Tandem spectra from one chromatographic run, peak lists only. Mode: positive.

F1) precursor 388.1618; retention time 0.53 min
120.0812	14
136.0125	4
137.0412	4
150.0897	4
153.0413	52
185.1013	6
207.1119	5
220.1171	11
223.0829	100
224.0851	11

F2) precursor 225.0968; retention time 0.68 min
110.0360	31
117.0581	8
128.0499	19
136.0154	25
137.0466	17
146.0594	10
147.0612	7
153.0396	100
154.0252	34
185.1106	7

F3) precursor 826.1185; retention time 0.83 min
146.0610	3
188.0707	32
189.0737	4
205.0976	10
622.0298	100
623.0322	14

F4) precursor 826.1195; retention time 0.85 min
188.0709	35
189.0750	3
205.0974	9
622.0291	100
623.0331	14

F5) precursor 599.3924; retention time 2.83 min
123.1147	12
184.1682	9
216.1215	100
242.1365	13
298.1933	20
299.2009	18
385.2718	15
468.3487	8
499.3000	16
599.3891	69

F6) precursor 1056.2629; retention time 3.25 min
392.0562	15
408.0538	100
409.0606	22
410.0687	19
552.0973	18
714.1509	17
876.1969	18
894.2145	16
895.2122	18
1056.2725	40

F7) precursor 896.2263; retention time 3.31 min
390.0403	22
392.0582	47
394.0680	14
408.0530	100
409.0522	17
410.0603	15
552.0981	27
732.1631	13
734.1817	18
896.2278	38

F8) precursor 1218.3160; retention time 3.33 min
390.0430	36
391.0456	16
534.0847	28
552.0956	19
714.1537	100
715.1501	24
876.1996	43
877.2024	26
1038.2457	18
1218.3156	45

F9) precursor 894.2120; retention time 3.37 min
348.0890	14
374.0651	10
390.0412	11
408.0536	100
409.0563	20
552.0955	31
714.1464	15
734.1710	15
876.1986	7
894.2137	23

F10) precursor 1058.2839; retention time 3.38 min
390.0456	40
534.0846	24
552.0989	27
714.1508	100
715.1509	34
716.1530	18
876.2024	36
877.2071	21
1056.2622	25
1058.2849	50

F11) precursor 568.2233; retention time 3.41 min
196.1123	12
197.1179	100
198.1219	13

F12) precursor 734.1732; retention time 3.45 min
348.0879	34
349.0846	16
374.0645	27
390.0455	13
391.0502	10
408.0515	100
409.0550	21
410.0543	19
732.1570	20
734.1714	19

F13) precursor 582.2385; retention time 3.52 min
197.1182	4
210.1282	12
211.1338	100
212.1363	17

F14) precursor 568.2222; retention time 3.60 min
196.1123	11
197.1179	100
198.1207	15

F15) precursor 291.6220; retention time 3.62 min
106.0697	18
123.1160	13
196.1110	11
197.1171	100
198.1226	14
202.1086	14
211.1353	29
212.1385	14
214.1192	22
229.1428	24

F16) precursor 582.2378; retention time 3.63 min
210.1270	11
211.1336	100
212.1371	13

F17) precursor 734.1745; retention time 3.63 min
348.0856	16
374.0660	19
390.0428	100
391.0485	31
408.0545	63
409.0602	9
534.0855	21
552.0984	14
553.1039	10
734.1740	47

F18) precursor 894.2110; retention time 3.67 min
390.0454	66
391.0476	16
408.0512	17
552.0979	100
553.0966	30
554.0956	15
714.1494	88
715.1608	25
716.1511	13
894.2124	76

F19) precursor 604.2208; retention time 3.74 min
197.1193	4
210.1294	13
211.1342	100
212.1373	19

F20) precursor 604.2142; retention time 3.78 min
210.1229	22
211.1320	100
212.1391	21
213.1417	8
272.1267	6
311.0970	6
436.1705	6
450.1602	6
479.2522	7
522.2531	11

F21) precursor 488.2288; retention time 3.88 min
180.0959	4
182.0942	22
183.1024	100
184.1064	15
199.0980	10

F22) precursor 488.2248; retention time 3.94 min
182.0954	10
183.1017	100
184.1055	18
190.0467	4
199.0990	8
255.1211	3
272.1265	10
299.1374	3

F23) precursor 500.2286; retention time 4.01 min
196.1118	14
197.1181	100
198.1212	11
213.1110	3

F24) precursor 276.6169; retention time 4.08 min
91.0553	12
131.0793	7
167.0778	6
182.0968	26
183.1028	100
184.1088	7
196.1092	9
197.1184	34
198.1240	11
272.1408	7

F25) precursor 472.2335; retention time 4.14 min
182.0958	12
183.1024	100
184.1059	12

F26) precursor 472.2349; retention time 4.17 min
182.0954	10
183.1024	100
184.1050	11

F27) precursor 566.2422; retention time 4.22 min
197.1188	3
210.1276	11
211.1336	100
212.1369	16

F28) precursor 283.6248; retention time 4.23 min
119.0710	5
158.0906	3
182.0944	4
183.1029	4
196.1110	16
197.1173	100
198.1211	21
211.1333	20
212.1401	7
214.1234	5

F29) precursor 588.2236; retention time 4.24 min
197.1174	4
210.1269	12
211.1334	100
212.1371	12
462.2624	4
463.2630	4
506.2496	6
507.2504	3
570.2071	3

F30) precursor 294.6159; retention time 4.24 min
182.0954	13
183.1027	14
196.1116	19
197.1183	100
198.0968	7
198.1219	16
211.1376	43
225.1038	7
238.0731	7
292.2362	7

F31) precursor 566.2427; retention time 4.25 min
195.1024	11
196.1071	6
197.1158	5
210.1269	15
211.1335	100
212.1382	22
277.0764	12
440.2793	5

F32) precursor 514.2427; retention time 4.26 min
197.1184	13
210.1271	10
211.1335	100
212.1372	12

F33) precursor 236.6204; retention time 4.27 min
116.0505	7
166.0736	18
167.0797	6
172.0377	8
173.0403	6
181.0888	6
182.0970	10
183.1017	100
184.1075	15
199.0744	13

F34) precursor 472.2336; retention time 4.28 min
182.0961	10
183.1023	100
184.1058	12

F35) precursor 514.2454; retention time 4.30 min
197.1171	8
210.1266	11
211.0978	19
211.1332	100
212.1018	4
212.1376	11
227.1296	9
272.1304	4

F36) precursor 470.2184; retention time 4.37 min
182.0948	13
183.1022	100
184.1059	24

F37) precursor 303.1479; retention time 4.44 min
119.0719	6
120.0820	6
196.1111	12
197.1181	100
198.1212	19
199.1273	3
210.1292	4
211.1337	40
212.1387	17
230.1503	3

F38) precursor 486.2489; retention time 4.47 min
196.1117	11
197.1179	100
198.1213	14

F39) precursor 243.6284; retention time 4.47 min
81.0696	4
166.0785	5
169.0886	5
181.0881	4
182.0941	18
183.1028	100
184.1059	16
196.1115	9
197.1174	30
198.1234	7

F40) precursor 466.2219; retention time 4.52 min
180.1023	4
182.0970	6
183.1021	37
184.1089	5
196.1147	11
197.1180	100
198.1204	19
255.1197	4
343.1612	4

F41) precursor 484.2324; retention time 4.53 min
196.1118	11
197.1182	100
198.1209	15

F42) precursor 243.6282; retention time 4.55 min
99.0624	10
144.0433	13
172.0391	21
181.0864	9
182.0948	15
183.1018	93
184.1082	14
196.1118	14
197.1180	100
198.1218	21

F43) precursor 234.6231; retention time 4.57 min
155.0848	10
166.0743	14
181.0903	25
182.0972	24
183.1033	100
184.1043	19
196.1157	14
197.1163	100
198.1248	11
200.1032	14

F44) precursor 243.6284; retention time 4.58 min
99.0629	12
116.0499	10
144.0435	12
172.0394	14
182.0970	31
183.1025	99
184.1056	13
196.1120	11
197.1184	100
198.1222	18

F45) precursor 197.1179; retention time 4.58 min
153.0724	13
154.0743	27
155.0827	60
166.0787	12
167.0835	11
181.0854	35
182.0937	54
183.0987	18
195.1012	19
197.1182	100

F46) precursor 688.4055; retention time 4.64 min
233.1265	9
346.2156	11
358.2129	11
370.2117	16
495.2691	13
496.2738	12
619.3440	32
620.3460	9
622.0246	9
688.4073	100

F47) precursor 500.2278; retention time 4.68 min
183.1030	11
184.0860	4
197.1169	24
210.0896	11
210.1299	4
211.0974	100
211.1337	46
212.1011	12
212.1393	8

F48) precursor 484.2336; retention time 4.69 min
183.1004	3
196.1118	11
197.1179	100
198.1196	15

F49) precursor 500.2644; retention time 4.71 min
196.1117	3
197.1179	35
198.1213	5
210.1276	7
211.1334	100
212.1370	16
500.2640	25

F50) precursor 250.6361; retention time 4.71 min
163.0614	6
182.0939	5
183.1014	3
196.1117	13
197.1178	100
198.1217	17
211.1342	12
212.1395	4

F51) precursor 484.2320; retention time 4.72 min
196.1117	13
197.1174	100
198.1207	13

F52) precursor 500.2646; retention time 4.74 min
196.1116	6
197.1179	44
198.1219	6
210.1275	12
211.0979	9
211.1335	100
212.1369	15
500.2646	18

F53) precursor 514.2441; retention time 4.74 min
182.0959	3
183.1027	39
184.0882	9
211.1309	5
224.1061	11
225.1128	100
226.1157	12

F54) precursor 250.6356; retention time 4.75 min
114.1120	7
117.9605	7
153.0712	7
158.1031	7
196.1134	26
197.1169	100
198.1210	34
205.1156	6
214.1237	9
231.1130	7

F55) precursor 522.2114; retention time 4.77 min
171.1151	16
191.1449	8
235.1285	8
241.1572	9
302.2020	8
453.3065	8
485.3760	14
503.3835	8
503.6076	8
522.2139	100

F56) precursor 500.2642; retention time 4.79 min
196.1108	4
197.1176	12
210.1273	6
211.0973	10
211.1336	100
212.1371	16
500.2649	6

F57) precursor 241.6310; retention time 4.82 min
98.0560	22
116.0463	11
166.0746	17
172.0368	11
185.1138	10
196.1147	15
197.1181	100
198.1187	18
211.1324	43
214.1190	11

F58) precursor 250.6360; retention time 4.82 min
98.0555	22
106.0710	14
172.0381	7
196.1116	20
197.1179	100
198.1221	15
210.1278	5
211.1334	26
212.1387	6
214.1210	7

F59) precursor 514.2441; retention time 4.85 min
175.1480	3
182.1012	4
183.1006	23
184.0862	8
224.1063	8
225.1126	100
226.1153	13

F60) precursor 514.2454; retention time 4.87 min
183.1021	22
184.0870	14
224.1043	9
225.1129	100
226.1160	12

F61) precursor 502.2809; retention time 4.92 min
196.1106	16
197.1181	100
198.1203	16
210.1277	11
211.0971	19
211.1334	98
212.1013	4
212.1366	19
502.2784	48

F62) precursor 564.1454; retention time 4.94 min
291.0893	4
445.3051	4
446.1164	5
503.1395	4
504.1357	5
505.1334	57
506.1337	9
507.1446	4
562.1481	8
564.1407	100

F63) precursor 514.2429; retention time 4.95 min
184.0857	20
211.0989	4
211.1302	6
224.1066	12
225.1123	100
226.1157	14

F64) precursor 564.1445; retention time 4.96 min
171.1197	4
197.1171	5
211.0965	9
505.1296	47
506.1354	28
507.1409	4
525.3160	6
561.3024	4
562.1492	6
564.1463	100

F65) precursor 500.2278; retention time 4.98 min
183.1028	5
196.1121	7
197.1183	41
198.1222	7
210.0913	7
210.1281	7
211.0972	70
211.1341	100
212.0993	9
212.1375	25

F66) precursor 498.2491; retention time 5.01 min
196.1118	4
197.1181	22
198.1220	3
210.1286	10
211.1336	100
212.1369	12

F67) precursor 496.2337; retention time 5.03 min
196.1119	11
197.1180	27
210.1272	37
211.1336	100

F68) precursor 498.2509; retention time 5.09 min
95.0860	5
187.1481	6
197.1165	42
210.0933	5
210.1253	13
210.1476	6
211.1337	100
212.1334	8
248.0262	5
249.0575	5

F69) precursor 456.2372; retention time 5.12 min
182.0951	11
183.1023	100
184.1044	17

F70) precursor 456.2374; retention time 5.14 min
182.0961	13
183.1027	100
184.1060	11

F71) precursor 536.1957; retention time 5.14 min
182.0960	11
183.1028	100
184.1054	14
262.0501	4
263.0583	29
264.0595	4

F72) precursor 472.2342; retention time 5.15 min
146.0583	8
164.0725	9
168.0880	5
171.1053	8
196.1039	7
198.0881	4
199.0965	100
199.1484	5
200.1003	20
274.1426	30

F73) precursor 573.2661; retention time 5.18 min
116.0703	4
167.0227	4
181.0863	4
183.0995	4
196.1110	12
197.1170	100
198.1236	15
211.1339	18
335.7361	4
543.2896	4

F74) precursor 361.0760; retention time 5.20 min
302.0820	4
304.0970	6
328.0572	5
330.0768	4
348.0856	100
349.0905	17
350.0896	3
361.0758	3

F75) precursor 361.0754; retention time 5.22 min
302.0889	4
304.0977	9
328.0618	9
330.0735	6
348.0865	100
349.0916	23
350.0896	4

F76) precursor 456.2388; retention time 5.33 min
182.0957	13
183.1022	100
184.1056	14

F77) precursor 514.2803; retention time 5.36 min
210.1266	3
211.0989	4
212.1062	14
213.1129	100
214.1187	15
226.1217	8
227.1289	99
228.1318	21
499.2614	12
514.2787	94

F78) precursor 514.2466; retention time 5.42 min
182.0934	13
183.1033	32
184.0846	8
196.1112	9
197.1177	55
211.1297	22
224.1063	23
225.1129	100
226.1127	20
497.2733	12

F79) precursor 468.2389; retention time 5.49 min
183.1025	6
196.1127	12
197.1177	100
198.1207	13

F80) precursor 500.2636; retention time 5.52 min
196.1151	9
197.1179	74
198.1241	7
210.1270	11
211.1337	100
212.1405	39
374.1971	23
387.1722	9
402.1842	5
500.2643	60

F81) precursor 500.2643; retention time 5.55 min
197.1185	80
201.1609	14
210.1296	19
211.1354	100
212.1362	30
227.0888	10
374.1964	13
391.3005	10
419.3084	11
500.2657	61

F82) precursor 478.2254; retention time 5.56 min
119.0499	7
163.1468	7
196.1118	12
197.1181	100
198.1198	15
210.1264	8
211.1034	8
211.1329	92
212.1391	7
475.2981	8

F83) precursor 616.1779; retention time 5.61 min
120.0869	3
328.8758	3
342.1569	3
460.0415	3
498.1414	4
556.1710	4
557.1615	41
558.1677	13
559.1727	5
616.1772	100

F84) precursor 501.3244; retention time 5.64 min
149.0968	7
185.1289	7
187.1482	7
199.1453	10
212.1058	38
213.1060	8
226.1240	9
227.1286	100
228.1328	28
275.1472	6

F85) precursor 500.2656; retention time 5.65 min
211.0986	4
212.1054	31
213.1085	4
226.1225	10
227.1285	100
228.1317	17
274.1455	7
500.2644	17

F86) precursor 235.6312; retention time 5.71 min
131.0712	4
146.0594	3
159.0661	4
181.0859	7
182.0966	15
183.1024	100
184.1079	17
196.1139	9
197.1174	38
198.1205	5

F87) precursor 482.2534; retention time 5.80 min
196.1111	14
197.1178	86
198.1212	13
210.1268	12
211.1342	100
212.1372	20
276.1738	5
277.1802	4
467.2315	5
482.2540	56

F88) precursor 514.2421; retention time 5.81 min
183.1036	28
224.1094	11
225.1114	100
226.1184	16
241.1124	14
274.1443	15
280.2081	7
468.3209	9
511.3345	6
512.3489	10

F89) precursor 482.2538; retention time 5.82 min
196.1116	16
197.1179	88
198.1210	16
210.1273	9
211.1333	100
212.1375	18
276.1755	4
277.1806	4
467.2344	6
482.2533	50

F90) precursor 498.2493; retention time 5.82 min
182.0961	5
183.1034	41
184.0867	15
184.1068	6
224.1073	10
225.1128	100
226.1165	11

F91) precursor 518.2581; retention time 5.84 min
196.1124	12
197.1179	100
198.1210	15

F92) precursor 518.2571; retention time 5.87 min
86.0956	4
183.1004	4
196.1141	20
197.1175	100
198.1214	14
211.1379	9
212.1371	7
314.1639	4
426.2649	4
466.0743	4

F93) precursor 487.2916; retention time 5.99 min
196.1124	19
197.1183	100
198.1234	8
210.1291	7
211.1325	43
212.1368	10
487.2916	30

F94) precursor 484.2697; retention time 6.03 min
196.1118	8
197.1179	94
198.1212	15
210.1271	7
211.1335	100
212.1375	18
469.2462	6
484.2693	80

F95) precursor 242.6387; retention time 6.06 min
162.0545	3
163.0626	5
182.0955	4
196.1112	13
197.1178	100
198.1220	17
211.1343	6
212.1390	3

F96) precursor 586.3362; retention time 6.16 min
109.0288	9
184.0411	10
250.0485	18
252.2682	100
253.2690	12
286.0666	25
350.2467	11
351.2532	10
494.2900	22
495.2900	10

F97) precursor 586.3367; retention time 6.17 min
109.0270	7
211.1355	9
243.0183	9
252.2689	100
253.2716	29
286.0666	17
350.2455	11
494.2926	36
495.2817	17
569.3024	8

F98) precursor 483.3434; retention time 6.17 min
184.0716	8
196.1121	8
197.1176	60
210.1259	8
211.1333	66
292.8675	7
345.9854	8
425.1567	7
465.3152	7
483.3480	100

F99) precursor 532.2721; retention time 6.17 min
197.1180	28
198.1219	4
210.1271	8
211.1335	100
212.1370	17
440.2787	12
441.2836	3
484.2715	3

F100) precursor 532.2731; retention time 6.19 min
196.1117	7
197.1177	34
198.1219	5
210.1279	11
211.1335	100
212.1373	13
440.2826	10
441.2851	3

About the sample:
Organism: Mus musculus
MS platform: impact
Study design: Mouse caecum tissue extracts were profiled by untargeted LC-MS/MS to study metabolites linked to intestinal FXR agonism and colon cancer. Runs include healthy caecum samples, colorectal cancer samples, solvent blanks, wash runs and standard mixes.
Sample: method: C18 RP-UHPLC, Bruker Maxis Impact, positive ESI; extract: methanol-water (1:1); material: caecum tissue; health: healthy
Project: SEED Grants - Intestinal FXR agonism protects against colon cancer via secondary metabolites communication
